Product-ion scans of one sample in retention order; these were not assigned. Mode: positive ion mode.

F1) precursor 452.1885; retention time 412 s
(450.285, 629) (449.306, 457) (434.280, 432) (433.252, 469) (424.278, 518)
(423.246, 580) (411.268, 543) (409.229, 432) (394.242, 493) (393.282, 481)
(391.096, 493) (376.196, 432) (373.129, 382) (371.207, 592) (345.685, 432)
(322.863, 469) (315.189, 999) (306.219, 617) (302.930, 629) (296.225, 568)
(296.129, 555) (292.116, 444) (286.148, 444) (285.149, 469) (269.203, 555)
(260.958, 605) (250.163, 469) (246.110, 493) (217.205, 555) (216.051, 641)
(206.982, 518) (191.069, 481) (178.053, 629) (177.058, 506) (149.136, 469)
(134.058, 518)

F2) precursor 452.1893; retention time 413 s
(449.712, 563) (425.879, 640) (410.252, 576) (405.162, 551) (336.932, 614)
(324.158, 769) (315.179, 999) (298.101, 576) (282.118, 589) (273.198, 756)
(271.149, 602) (259.091, 576) (255.208, 563) (252.172, 538) (251.152, 691)
(243.014, 589) (217.190, 538) (217.067, 576) (216.054, 602) (215.174, 653)
(209.112, 602) (193.062, 538) (179.051, 576) (178.050, 858) (177.158, 640)
(173.132, 691) (165.097, 666) (146.152, 602) (139.986, 679) (127.113, 640)
(123.115, 551) (119.080, 627) (117.082, 551) (113.097, 627) (107.095, 576)
(105.066, 563)

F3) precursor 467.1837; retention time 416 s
(464.296, 622) (460.114, 678) (432.669, 791) (430.231, 754) (428.211, 829)
(427.318, 773) (422.866, 659) (420.199, 999) (404.834, 848) (399.213, 791)
(365.160, 754) (348.161, 716) (331.948, 754) (293.063, 735) (289.135, 754)
(273.234, 716) (262.146, 735) (259.204, 773) (223.036, 678) (199.961, 791)
(192.152, 886) (156.035, 791)

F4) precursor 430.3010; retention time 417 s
(428.249, 348) (427.281, 436) (413.370, 297) (412.319, 297) (411.311, 341)
(398.247, 316) (395.374, 253) (352.665, 253) (347.143, 392) (323.036, 234)
(312.287, 240) (311.293, 999) (302.080, 247) (297.182, 348) (296.198, 240)
(271.158, 247) (258.199, 240) (239.100, 247) (231.040, 303) (227.179, 253)
(225.156, 329) (219.174, 303) (211.047, 247) (207.140, 291) (201.088, 272)
(171.062, 259) (163.143, 310) (147.112, 335)

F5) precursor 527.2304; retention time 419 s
(525.314, 853) (525.279, 999) (524.288, 302) (524.242, 287) (523.595, 349)
(510.317, 207) (509.216, 297) (507.220, 212) (506.297, 636) (495.255, 217)
(487.215, 236) (486.258, 231) (484.309, 203) (483.301, 217) (481.283, 344)
(479.294, 222) (469.081, 222) (468.290, 396) (467.271, 250) (462.271, 226)
(445.984, 207) (415.735, 245) (377.270, 198) (283.128, 207) (269.154, 240)
(242.967, 212) (234.068, 222) (211.058, 236) (181.014, 231) (179.145, 212)
(177.018, 207) (172.123, 198) (169.098, 226) (161.126, 231) (158.107, 236)
(133.099, 264)

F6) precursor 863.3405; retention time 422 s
(861.493, 441) (861.432, 414) (860.487, 999) (859.478, 696) (846.480, 296)
(842.580, 310) (839.476, 365) (825.484, 400) (807.286, 345) (794.934, 351)
(774.507, 310) (716.398, 303) (657.312, 420) (646.258, 358) (589.278, 489)
(587.258, 496) (557.352, 310) (539.427, 358) (537.307, 407) (512.721, 331)
(511.298, 296) (509.356, 386) (497.330, 310) (443.258, 441) (441.291, 441)
(375.185, 434) (313.078, 310) (295.017, 407) (285.909, 303) (273.227, 496)
(265.965, 365) (243.942, 303) (227.080, 379) (225.168, 407) (216.148, 338)
(189.135, 400)

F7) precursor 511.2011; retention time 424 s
(509.240, 474) (497.282, 387) (492.791, 422) (491.789, 586) (487.232, 387)
(480.272, 714) (479.271, 999) (470.215, 474) (467.801, 413) (466.259, 413)
(465.263, 758) (464.729, 439) (461.727, 439) (457.264, 396) (449.255, 430)
(441.257, 387) (441.211, 405) (432.258, 525) (430.048, 387) (428.242, 422)
(419.186, 405) (392.221, 456) (390.694, 430) (355.141, 465) (320.223, 387)
(311.228, 396) (278.890, 396) (273.218, 714) (258.252, 491) (245.224, 491)
(239.007, 500) (228.235, 422) (199.049, 500) (193.095, 482) (173.129, 396)
(135.134, 387)

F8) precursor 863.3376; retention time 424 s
(861.499, 306) (860.486, 387) (859.479, 312) (851.514, 231) (849.487, 247)
(849.106, 279) (845.513, 263) (843.555, 226) (723.433, 252) (594.315, 226)
(591.284, 226) (590.286, 317) (589.283, 295) (588.266, 360) (587.255, 999)
(570.249, 242) (569.247, 414) (565.261, 274) (467.268, 242) (418.266, 247)
(377.262, 322) (376.177, 252) (373.042, 231) (352.054, 269) (295.015, 231)
(291.083, 242) (273.218, 602) (269.947, 263) (269.196, 279) (257.228, 279)
(256.210, 231) (255.137, 295) (219.012, 274) (209.057, 252) (185.130, 231)
(107.088, 220)

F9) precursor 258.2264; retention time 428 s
(256.292, 774) (256.263, 999) (252.962, 353) (243.849, 411) (241.289, 509)
(240.150, 490) (219.218, 548) (179.068, 450) (176.021, 460) (173.077, 362)
(164.901, 372) (161.124, 372) (154.918, 353) (125.088, 441)

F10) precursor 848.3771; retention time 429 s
(846.514, 815) (845.490, 999) (844.494, 447) (828.161, 421) (782.255, 456)
(767.880, 465) (757.921, 368) (719.409, 386) (715.428, 368) (708.441, 386)
(683.433, 368) (634.214, 368) (633.407, 456) (589.211, 386) (552.293, 386)
(547.241, 386) (545.250, 377) (520.249, 368) (472.907, 491) (444.292, 386)
(443.228, 438) (441.324, 377) (440.860, 368) (425.221, 412) (379.309, 430)
(310.005, 438) (302.099, 368) (257.232, 456) (244.212, 692) (232.096, 394)
(226.948, 430) (215.136, 561) (188.153, 543) (147.113, 359) (112.050, 386)
(97.099, 473)

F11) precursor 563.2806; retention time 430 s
(561.391, 126) (561.333, 164) (537.279, 107) (514.212, 90) (507.718, 79)
(494.391, 93) (493.312, 83) (485.376, 83) (483.283, 86) (422.656, 93)
(403.342, 174) (402.338, 119) (401.338, 999) (383.322, 112) (365.316, 93)
(327.125, 78) (313.280, 81) (301.156, 90) (288.928, 93) (287.279, 81)
(279.162, 90) (269.085, 90) (239.173, 76) (226.957, 81) (220.939, 91)
(205.099, 86) (185.138, 91) (179.134, 76) (175.112, 78) (173.095, 78)
(161.131, 85) (159.084, 76) (146.092, 90) (114.062, 76) (108.087, 86)
(99.101, 76)

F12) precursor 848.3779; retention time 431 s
(846.499, 762) (845.503, 880) (844.497, 880) (827.494, 683) (762.473, 618)
(762.354, 723) (760.474, 710) (731.365, 591) (724.737, 631) (677.393, 578)
(583.030, 591) (559.286, 749) (553.275, 999) (533.278, 710) (499.186, 552)
(492.897, 565) (439.274, 618) (434.188, 591) (401.230, 565) (399.231, 618)
(375.193, 552) (375.105, 683) (334.235, 552) (332.150, 552) (303.075, 683)
(262.919, 736) (257.224, 552) (255.207, 578) (241.199, 552) (226.957, 683)
(211.142, 552) (173.129, 723) (161.134, 697) (133.067, 618) (107.084, 591)
(105.068, 565)

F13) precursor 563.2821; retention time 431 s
(539.772, 110) (533.200, 116) (522.839, 94) (519.727, 108) (481.230, 136)
(426.889, 92) (403.348, 203) (402.345, 262) (401.338, 999) (397.202, 96)
(393.207, 92) (383.326, 224) (366.339, 96) (353.309, 110) (313.283, 153)
(288.948, 90) (288.915, 128) (275.237, 120) (258.086, 92) (257.093, 112)
(231.206, 96) (229.156, 90) (226.952, 122) (220.061, 92) (217.155, 94)
(203.138, 90) (195.141, 104) (189.123, 114) (187.153, 132) (175.138, 90)
(161.091, 104) (159.077, 108) (147.120, 100) (133.081, 102) (111.118, 134)
(95.083, 92)

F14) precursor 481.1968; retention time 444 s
(479.267, 610) (478.289, 932) (461.743, 677) (460.250, 644) (459.231, 660)
(456.187, 644) (450.151, 660) (447.133, 712) (446.671, 847) (444.222, 813)
(443.350, 694) (442.294, 610) (436.718, 762) (433.269, 644) (431.180, 762)
(417.328, 762) (417.193, 610) (413.880, 627) (397.827, 627) (371.143, 694)
(357.853, 712) (351.858, 677) (350.020, 762) (348.941, 847) (344.883, 660)
(321.161, 694) (298.927, 712) (257.157, 796) (218.995, 694) (188.105, 762)
(188.066, 694) (177.110, 796) (174.163, 999) (155.958, 593) (129.056, 712)
(107.085, 847)

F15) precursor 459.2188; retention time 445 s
(457.261, 999) (443.312, 331) (442.301, 682) (441.293, 992) (438.058, 324)
(423.226, 338) (422.269, 372) (410.732, 365) (399.296, 317) (395.258, 709)
(386.275, 365) (385.270, 765) (377.248, 351) (367.265, 503) (350.248, 331)
(349.252, 641) (329.245, 757) (312.239, 503) (245.187, 331) (213.107, 317)
(211.116, 317) (189.050, 344) (185.080, 482) (179.079, 420) (173.090, 317)
(167.106, 379) (163.067, 317) (158.097, 324) (157.095, 331) (155.099, 331)
(151.116, 317) (146.003, 448) (135.079, 393) (129.052, 524) (105.070, 379)
(95.084, 338)

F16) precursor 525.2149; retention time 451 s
(523.601, 540) (522.595, 999) (513.813, 149) (507.290, 354) (504.755, 155)
(499.165, 138) (495.221, 135) (494.243, 132) (493.716, 256) (491.733, 138)
(483.289, 141) (482.296, 458) (482.196, 132) (481.292, 886) (480.263, 304)
(479.275, 774) (471.723, 138) (471.234, 127) (466.238, 194) (459.696, 127)
(458.225, 141) (457.706, 129) (455.397, 149) (447.298, 129) (394.183, 132)
(388.128, 127) (365.655, 149) (321.211, 155) (308.127, 160) (295.148, 132)
(251.086, 152) (188.156, 155) (180.103, 132) (174.110, 180) (161.132, 146)
(133.084, 158)

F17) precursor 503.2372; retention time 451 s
(501.327, 431) (494.774, 345) (480.795, 539) (463.728, 345) (461.712, 359)
(460.093, 366) (439.275, 754) (431.663, 352) (429.301, 999) (393.239, 546)
(365.242, 510) (333.116, 381) (323.072, 345) (296.216, 453) (275.234, 345)
(263.143, 589) (257.225, 496) (253.210, 409) (250.173, 374) (249.160, 338)
(241.199, 338) (231.137, 366) (229.163, 359) (225.136, 424) (212.895, 388)
(183.117, 402) (181.057, 467) (175.073, 596) (173.138, 345) (165.045, 359)
(163.151, 366) (155.030, 682) (144.096, 374) (119.087, 388) (109.100, 388)
(109.028, 647)

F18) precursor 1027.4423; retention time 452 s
(1027.442, 64) (1025.570, 108) (1001.931, 64) (995.473, 69) (989.506, 69)
(906.504, 65) (829.865, 78) (806.987, 64) (713.276, 72) (659.365, 106)
(587.244, 67) (585.285, 64) (567.256, 83) (535.281, 67) (533.202, 90)
(529.262, 73) (527.325, 176) (526.321, 608) (525.429, 62) (525.319, 999)
(523.294, 80) (493.438, 81) (481.288, 80) (480.287, 80) (479.277, 117)
(465.182, 73) (464.255, 70) (422.216, 87) (363.095, 83) (362.924, 61)
(311.851, 64) (274.251, 62) (273.145, 69) (177.008, 73) (157.093, 76)
(145.108, 73)

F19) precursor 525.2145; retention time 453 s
(523.597, 399) (522.596, 618) (509.379, 105) (508.782, 82) (506.299, 80)
(502.260, 76) (494.747, 107) (494.269, 83) (493.774, 80) (493.257, 78)
(485.733, 75) (484.729, 95) (483.329, 78) (483.292, 83) (482.292, 370)
(481.290, 999) (479.276, 377) (474.207, 107) (472.255, 92) (470.739, 114)
(463.351, 78) (450.236, 78) (445.246, 76) (383.149, 73) (377.047, 116)
(370.139, 102) (341.213, 80) (254.151, 92) (232.158, 110) (232.055, 139)
(223.172, 83) (223.110, 82) (219.127, 80) (184.885, 126) (163.146, 95)
(109.099, 80)

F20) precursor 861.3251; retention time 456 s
(859.522, 185) (859.468, 199) (845.509, 137) (845.467, 98) (843.472, 142)
(842.487, 82) (821.422, 101) (738.578, 106) (736.433, 91) (729.382, 81)
(683.914, 88) (600.290, 84) (589.265, 199) (588.265, 328) (587.262, 999)
(571.258, 151) (569.250, 395) (485.202, 88) (472.241, 88) (439.892, 98)
(419.268, 81) (413.249, 84) (411.220, 148) (409.185, 89) (385.169, 82)
(313.026, 98) (309.207, 81) (295.096, 115) (291.086, 84) (275.232, 106)
(274.223, 139) (273.220, 136) (202.164, 79) (176.119, 81) (168.075, 86)
(145.100, 93)

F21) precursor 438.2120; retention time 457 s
(436.267, 999) (435.270, 527) (421.329, 300) (386.200, 215) (374.181, 264)
(273.230, 239) (257.212, 319) (257.157, 270) (215.151, 380) (206.195, 239)
(181.009, 221) (164.070, 282) (163.063, 484) (162.055, 362) (150.053, 257)
(149.134, 276) (145.050, 245) (144.091, 288) (141.059, 282) (136.075, 307)

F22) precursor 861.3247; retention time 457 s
(859.522, 733) (859.478, 358) (858.472, 126) (845.575, 123) (844.488, 191)
(843.472, 298) (825.488, 119) (807.919, 119) (799.447, 111) (787.452, 131)
(780.132, 128) (724.377, 119) (723.435, 116) (590.272, 140) (589.269, 259)
(588.277, 266) (587.260, 999) (570.256, 288) (569.252, 585) (553.300, 114)
(541.258, 116) (536.081, 111) (483.175, 119) (471.228, 138) (453.255, 116)
(447.251, 123) (413.224, 143) (295.021, 257) (273.225, 194) (257.221, 169)
(255.214, 162) (217.155, 128) (183.117, 121) (172.123, 145) (149.131, 109)
(135.132, 111)

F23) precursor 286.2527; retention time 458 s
(284.326, 569) (284.295, 999) (272.003, 328) (271.113, 314) (269.174, 291)
(268.163, 284) (264.150, 430) (250.969, 314) (244.095, 401) (243.148, 430)
(240.246, 299) (226.181, 379) (220.930, 561) (209.112, 284) (201.166, 306)
(168.974, 335) (162.998, 255) (159.112, 255)

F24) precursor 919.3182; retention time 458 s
(917.515, 385) (916.610, 270) (916.519, 362) (916.437, 350) (915.505, 465)
(900.507, 413) (899.511, 419) (877.501, 442) (876.506, 999) (875.494, 660)
(861.501, 362) (857.583, 287) (857.496, 488) (845.499, 304) (719.459, 264)
(716.803, 333) (712.325, 299) (649.347, 368) (601.261, 304) (580.349, 281)
(511.190, 270) (471.265, 327) (448.274, 287) (446.242, 276) (426.271, 396)
(425.266, 293) (362.920, 270) (330.922, 276) (275.019, 327) (257.229, 402)
(245.190, 344) (227.176, 321) (201.162, 299) (159.039, 293) (158.961, 321)
(153.056, 327)

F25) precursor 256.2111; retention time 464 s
(237.218, 552) (230.780, 522) (207.168, 522) (195.909, 999) (186.188, 686)
(176.984, 641) (163.151, 835) (141.085, 522) (119.084, 641) (102.121, 805)
(102.095, 716)

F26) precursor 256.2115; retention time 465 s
(254.179, 999) (238.181, 870) (233.983, 789) (215.914, 596) (213.971, 725)
(213.119, 677) (211.125, 660) (199.084, 838) (196.916, 677) (186.185, 660)
(166.066, 725) (165.164, 596) (164.003, 709) (156.886, 709) (153.126, 918)
(137.098, 741) (133.070, 596) (127.149, 677) (124.120, 741) (103.091, 628)

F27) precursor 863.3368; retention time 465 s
(861.490, 999) (860.538, 88) (851.512, 77) (847.503, 67) (845.506, 85)
(844.470, 98) (841.462, 82) (822.509, 68) (799.503, 67) (737.471, 70)
(704.434, 73) (698.763, 68) (655.294, 71) (627.050, 70) (595.333, 77)
(591.289, 167) (588.253, 201) (587.264, 152) (583.281, 76) (571.261, 76)
(560.279, 76) (555.268, 132) (547.270, 79) (540.287, 118) (484.926, 68)
(458.221, 68) (438.087, 70) (376.243, 67) (354.887, 73) (339.212, 68)
(287.968, 68) (274.225, 70) (273.222, 219) (272.268, 68) (268.140, 74)
(239.045, 83)

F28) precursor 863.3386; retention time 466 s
(861.492, 999) (860.542, 60) (859.523, 137) (858.016, 49) (856.755, 47)
(851.446, 51) (847.490, 77) (841.497, 70) (827.572, 51) (801.507, 58)
(787.437, 49) (623.313, 46) (589.269, 171) (588.268, 225) (587.258, 278)
(573.299, 57) (569.260, 55) (566.715, 50) (535.197, 50) (518.069, 46)
(447.221, 48) (434.247, 60) (397.254, 51) (375.228, 61) (365.198, 52)
(362.916, 49) (313.032, 47) (295.022, 72) (275.238, 56) (274.220, 68)
(259.210, 50) (257.168, 50) (226.951, 85) (216.183, 49) (149.090, 48)
(123.078, 51)

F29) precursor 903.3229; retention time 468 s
(901.549, 775) (901.483, 999) (899.504, 278) (890.862, 290) (886.497, 798)
(885.489, 745) (883.464, 455) (865.536, 272) (862.475, 284) (841.141, 272)
(790.715, 325) (787.747, 272) (779.303, 296) (770.868, 473) (761.410, 278)
(642.353, 296) (612.416, 296) (524.255, 272) (513.306, 272) (457.263, 343)
(427.238, 278) (427.205, 266) (425.271, 301) (385.273, 296) (378.260, 284)
(350.198, 337) (347.218, 331) (336.078, 278) (314.269, 266) (294.935, 290)
(275.164, 319) (257.185, 278) (239.133, 378) (226.943, 325) (207.176, 272)
(158.022, 266)

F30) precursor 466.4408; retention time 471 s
(464.400, 560) (464.278, 620) (463.772, 999) (463.727, 666) (463.288, 666)
(454.900, 560) (450.252, 651) (447.348, 681) (443.233, 681) (436.285, 772)
(432.255, 863) (431.275, 636) (428.297, 817) (421.239, 712) (398.827, 620)
(394.693, 651) (377.846, 606) (357.230, 636) (353.677, 787) (335.849, 696)
(334.938, 575) (309.193, 651) (305.252, 636) (303.902, 742) (303.142, 787)
(279.136, 712) (270.311, 575) (265.967, 606) (264.960, 787) (261.151, 817)
(226.952, 803) (195.097, 666) (165.014, 560) (141.125, 681) (134.996, 712)
(119.087, 681)

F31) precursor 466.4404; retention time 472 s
(463.769, 868) (463.293, 999) (448.235, 283) (443.228, 250) (442.185, 276)
(440.413, 375) (435.242, 342) (434.217, 250) (432.808, 329) (429.264, 256)
(424.114, 250) (407.282, 250) (400.923, 243) (370.169, 269) (368.127, 375)
(367.242, 256) (367.086, 342) (333.086, 237) (331.881, 256) (330.903, 269)
(317.217, 256) (312.092, 256) (305.157, 250) (282.112, 263) (255.226, 296)
(237.085, 302) (236.987, 322) (205.102, 296) (189.137, 250) (188.093, 355)
(171.036, 283) (161.141, 289) (147.118, 250) (145.069, 348) (125.095, 283)
(95.084, 283)

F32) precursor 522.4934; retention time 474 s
(520.265, 737) (519.459, 524) (506.299, 524) (505.818, 524) (504.757, 787)
(504.239, 700) (492.265, 749) (485.349, 637) (484.298, 799) (481.757, 774)
(481.347, 549) (480.753, 574) (480.225, 562) (479.794, 562) (479.715, 549)
(477.817, 549) (471.255, 549) (456.219, 512) (419.711, 749) (413.198, 887)
(390.017, 612) (389.125, 612) (386.199, 700) (356.154, 662) (347.102, 512)
(345.159, 999) (342.208, 500) (293.027, 512) (289.255, 562) (275.236, 599)
(273.224, 500) (268.315, 724) (225.878, 524) (181.099, 524) (157.097, 512)
(109.026, 562)

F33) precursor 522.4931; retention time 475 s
(508.771, 835) (504.351, 602) (500.244, 643) (494.263, 684) (493.246, 575)
(492.252, 671) (491.226, 643) (489.743, 643) (488.718, 671) (486.811, 616)
(485.801, 643) (484.763, 561) (484.270, 602) (481.762, 999) (481.251, 944)
(478.239, 588) (473.729, 616) (465.777, 890) (461.224, 739) (458.253, 561)
(456.262, 684) (434.242, 561) (432.370, 547) (415.220, 561) (339.944, 602)
(326.995, 602) (273.233, 671) (270.305, 917) (268.305, 616) (220.932, 561)
(219.100, 616) (201.163, 698) (201.090, 698) (107.084, 643) (95.082, 794)
(91.049, 575)

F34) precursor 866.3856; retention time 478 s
(864.578, 188) (864.511, 422) (863.500, 647) (862.495, 617) (849.520, 154)
(811.499, 184) (802.037, 171) (801.091, 161) (793.526, 178) (606.954, 204)
(592.316, 228) (591.316, 355) (590.310, 999) (588.261, 158) (587.253, 168)
(577.343, 154) (572.297, 208) (563.265, 161) (554.289, 174) (549.298, 275)
(548.300, 627) (530.289, 332) (524.312, 174) (500.940, 174) (461.263, 191)
(411.237, 154) (361.236, 154) (339.220, 178) (301.084, 161) (283.941, 161)
(273.223, 248) (257.225, 248) (217.073, 171) (192.077, 174) (123.080, 174)
(50.028, 201)

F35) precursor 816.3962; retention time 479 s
(814.536, 560) (812.865, 319) (798.575, 347) (794.711, 340) (779.483, 446)
(771.354, 347) (749.527, 397) (714.398, 340) (702.207, 333) (672.417, 319)
(638.844, 340) (566.721, 305) (543.344, 369) (542.330, 666) (541.321, 347)
(540.308, 999) (533.261, 354) (511.303, 312) (495.190, 333) (385.181, 340)
(343.233, 312) (333.236, 312) (283.157, 305) (273.221, 369) (271.146, 319)
(261.238, 418) (239.229, 305) (230.140, 312) (226.955, 340) (219.174, 305)
(163.148, 319) (155.084, 340) (149.095, 361) (145.110, 319) (135.107, 354)
(90.976, 319)

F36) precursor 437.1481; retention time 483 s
(435.282, 707) (435.243, 553) (434.289, 937) (426.224, 922) (421.459, 538)
(421.292, 569) (418.857, 630) (403.240, 400) (389.885, 569) (383.183, 753)
(342.301, 814) (337.276, 676) (315.162, 661) (261.071, 999) (260.159, 830)
(245.231, 784) (241.122, 538) (241.085, 569) (239.201, 737) (220.171, 676)
(217.178, 538) (211.151, 691) (208.074, 676) (186.052, 676) (166.089, 799)
(162.055, 615) (149.087, 753) (143.068, 661) (122.981, 553)

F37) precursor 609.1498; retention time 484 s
(607.383, 149) (597.782, 166) (595.252, 185) (593.268, 180) (592.265, 335)
(591.255, 709) (588.222, 208) (586.712, 152) (577.241, 529) (560.235, 210)
(559.235, 518) (551.266, 216) (550.260, 999) (549.252, 293) (541.221, 188)
(536.256, 274) (533.274, 152) (531.238, 388) (521.259, 241) (515.240, 598)
(504.242, 269) (503.240, 451) (500.212, 174) (493.264, 219) (492.248, 180)
(489.255, 155) (487.197, 249) (486.198, 174) (485.221, 233) (477.223, 318)
(476.217, 507) (475.217, 183) (468.388, 161) (459.219, 163) (420.206, 213)
(270.974, 230)

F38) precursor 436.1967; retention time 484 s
(434.293, 188) (434.153, 142) (421.320, 156) (415.200, 156) (409.253, 142)
(378.883, 181) (319.220, 156) (300.963, 156) (290.248, 146) (286.316, 142)
(278.253, 199) (248.203, 142) (227.956, 160) (216.098, 146) (215.174, 171)
(197.137, 164) (193.154, 146) (190.165, 146) (179.110, 174) (175.145, 277)
(173.148, 164) (169.025, 231) (164.057, 149) (163.054, 363) (162.052, 999)
(161.849, 142) (161.131, 146) (159.122, 153) (156.149, 160) (150.854, 210)
(149.128, 295) (137.132, 192) (135.116, 171) (133.102, 195) (121.099, 171)
(105.070, 174)

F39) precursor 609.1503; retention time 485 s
(592.255, 300) (591.257, 578) (577.242, 363) (563.264, 224) (562.229, 206)
(561.247, 166) (560.236, 353) (559.232, 709) (551.258, 582) (550.252, 999)
(549.249, 358) (535.231, 220) (533.247, 173) (532.234, 526) (531.237, 607)
(521.247, 289) (521.224, 266) (519.233, 199) (515.239, 215) (505.217, 173)
(504.240, 367) (503.244, 384) (502.241, 162) (494.265, 307) (493.264, 157)
(491.202, 145) (486.211, 282) (485.232, 365) (479.232, 175) (478.229, 273)
(477.228, 441) (476.216, 418) (475.209, 453) (464.218, 136) (459.217, 164)
(237.136, 150)

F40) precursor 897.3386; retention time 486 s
(895.532, 474) (895.491, 305) (884.471, 567) (883.468, 999) (877.885, 253)
(867.461, 324) (866.472, 535) (865.459, 652) (855.464, 328) (813.476, 220)
(804.342, 216) (772.513, 286) (607.330, 239) (576.290, 211) (537.237, 263)
(476.267, 591) (458.268, 671) (457.255, 520) (445.298, 497) (443.278, 277)
(441.249, 220) (425.269, 267) (413.264, 249) (389.220, 253) (375.147, 225)
(355.147, 244) (343.214, 225) (341.083, 225) (313.226, 258) (287.155, 253)
(283.203, 211) (257.232, 220) (232.172, 216) (226.946, 267) (177.134, 220)
(147.118, 235)

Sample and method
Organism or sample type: Cyanobacteria
Mass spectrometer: maXis
Preparation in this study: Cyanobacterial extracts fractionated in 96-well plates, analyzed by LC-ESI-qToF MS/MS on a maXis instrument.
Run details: method: LC-ESI-qToF MS/MS, maXis
Title: Cyanobacteria
MassIVE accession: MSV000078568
